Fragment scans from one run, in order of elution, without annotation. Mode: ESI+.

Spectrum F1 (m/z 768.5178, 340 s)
strong (>30%): 768.522
medium (5-30%): 184.073 310.270 361.273 756.553 757.556
weak (<5%): 269.226 408.250 528.259 583.484 583.513 627.527 719.451 720.468 750.503 750.534 758.538 758.563

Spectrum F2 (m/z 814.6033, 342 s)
strong (>30%): 756.551
medium (5-30%): 184.072 814.607

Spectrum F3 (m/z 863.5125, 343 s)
strong (>30%): 778.532 863.513
medium (5-30%): 595.470 719.463
weak (<5%): 819.541 860.821

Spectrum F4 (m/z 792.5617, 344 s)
strong (>30%): 184.073 339.287
medium (5-30%): 337.270 341.303 385.267 651.527 739.523 757.528 775.539
weak (<5%): 575.505 603.514 603.542 603.570 727.584 774.509 779.556 781.556 790.017

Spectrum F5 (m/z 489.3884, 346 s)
strong (>30%): 429.382 489.390
medium (5-30%): 137.097 165.092 177.091 249.186 359.202 429.365 429.401 472.342

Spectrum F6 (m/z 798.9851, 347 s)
strong (>30%): 391.285 542.484 666.497 725.560 769.021
medium (5-30%): 613.512 666.514 778.529 798.985

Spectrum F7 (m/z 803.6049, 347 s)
strong (>30%): 219.173 220.176 786.529
medium (5-30%): 221.179 413.265 620.470 744.460
weak (<5%): 203.142 619.466 730.465 741.519

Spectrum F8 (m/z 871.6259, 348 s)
strong (>30%): 871.619
medium (5-30%): 88.113 667.490 725.549 756.535 784.592 811.514 811.565
weak (<5%): 184.070 501.311 756.565 784.572 811.471

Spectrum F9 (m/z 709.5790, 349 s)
strong (>30%): 709.577
medium (5-30%): 526.512 650.510
weak (<5%): 184.074 185.073 496.505 502.492 520.494 526.557 707.273

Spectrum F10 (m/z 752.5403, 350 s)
strong (>30%): 752.532
medium (5-30%): 666.474 667.501 725.552 726.563
weak (<5%): 184.072 542.508 543.494 569.441 569.473 596.479 667.473 693.447 693.461 719.446 719.468 720.451 725.528

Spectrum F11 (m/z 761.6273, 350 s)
strong (>30%): 703.571
medium (5-30%): 184.072
weak (<5%): 744.559

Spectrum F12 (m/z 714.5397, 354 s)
strong (>30%): 573.483 714.534
medium (5-30%): 184.073 599.498

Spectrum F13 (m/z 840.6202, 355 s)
strong (>30%): 782.566 840.611
medium (5-30%): 184.071
weak (<5%): 655.549

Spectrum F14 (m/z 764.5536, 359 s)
strong (>30%): 623.502 764.545
medium (5-30%): 184.072
weak (<5%): 337.272 579.532

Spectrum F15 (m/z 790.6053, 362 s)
strong (>30%): 605.537 732.549
medium (5-30%): 184.072 603.530 604.536 649.519
weak (<5%): 369.352

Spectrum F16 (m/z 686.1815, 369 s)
strong (>30%): 281.051 355.068 371.100 686.177
medium (5-30%): 207.029 223.062 267.000 297.081 341.016 373.078 429.094
weak (<5%): 248.981 267.038 343.019 369.931 371.131

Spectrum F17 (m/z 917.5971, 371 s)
strong (>30%): 184.082 219.172 629.546 758.550 759.538 759.576 799.525 857.536 917.608
medium (5-30%): 184.067 758.593 759.613 799.485
weak (<5%): 163.125

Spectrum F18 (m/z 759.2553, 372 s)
strong (>30%): 184.073 185.075
medium (5-30%): 124.999 757.150
weak (<5%): 86.097 184.962 496.338 497.342

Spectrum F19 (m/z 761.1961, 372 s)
strong (>30%): 184.073 185.076
medium (5-30%): 186.077 759.152
weak (<5%): 187.080

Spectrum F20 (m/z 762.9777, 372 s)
strong (>30%): 184.072 185.074 186.077
medium (5-30%): 187.085 188.097 758.575 760.155 760.203 761.466
weak (<5%): 86.099 759.592 760.581

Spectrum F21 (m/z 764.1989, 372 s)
strong (>30%): 579.534 623.499
weak (<5%): 184.072 575.503 577.699

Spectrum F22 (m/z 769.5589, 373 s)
strong (>30%): 758.565
medium (5-30%): 184.072 575.499 597.484 721.475 759.568
weak (<5%): 185.076 478.321 502.329

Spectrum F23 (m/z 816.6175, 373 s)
strong (>30%): 758.566
medium (5-30%): 184.072 631.555

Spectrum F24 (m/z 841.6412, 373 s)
strong (>30%): 758.567
medium (5-30%): 184.072 656.562
weak (<5%): 656.534

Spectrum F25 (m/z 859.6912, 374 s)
strong (>30%): 758.568
medium (5-30%): 184.072 759.570 760.580 859.678
weak (<5%): 780.550

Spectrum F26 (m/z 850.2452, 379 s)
strong (>30%): 355.069 371.101 850.239
medium (5-30%): 266.996 281.052 341.021 429.084 445.120 651.528 665.558 768.579 790.502 790.592 792.559 792.587 808.584 815.185 815.224

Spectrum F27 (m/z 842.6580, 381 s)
strong (>30%): 784.583
medium (5-30%): 184.072 657.567

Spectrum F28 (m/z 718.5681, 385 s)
strong (>30%): 718.565
medium (5-30%): 184.073 577.507 603.528
weak (<5%): 124.998 185.072 185.085 265.249 575.513 576.493 576.518 603.565 701.511 716.292

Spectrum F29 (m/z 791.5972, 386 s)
strong (>30%): 606.550 650.517
medium (5-30%): 184.072 605.546
weak (<5%): 732.487 733.619

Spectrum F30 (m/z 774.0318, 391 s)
strong (>30%): 184.072 774.041
medium (5-30%): 185.076
weak (<5%): 124.999 186.078 361.274 387.289 416.281 625.507 756.550

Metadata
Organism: Homo sapiens
Study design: Obese subfertile women underwent a very low energy diet with liquid meal replacement or standard dietary counseling and education. Plasma was profiled before and after the intervention to assess metabolic effects of weight reduction.
Material: plasma
Data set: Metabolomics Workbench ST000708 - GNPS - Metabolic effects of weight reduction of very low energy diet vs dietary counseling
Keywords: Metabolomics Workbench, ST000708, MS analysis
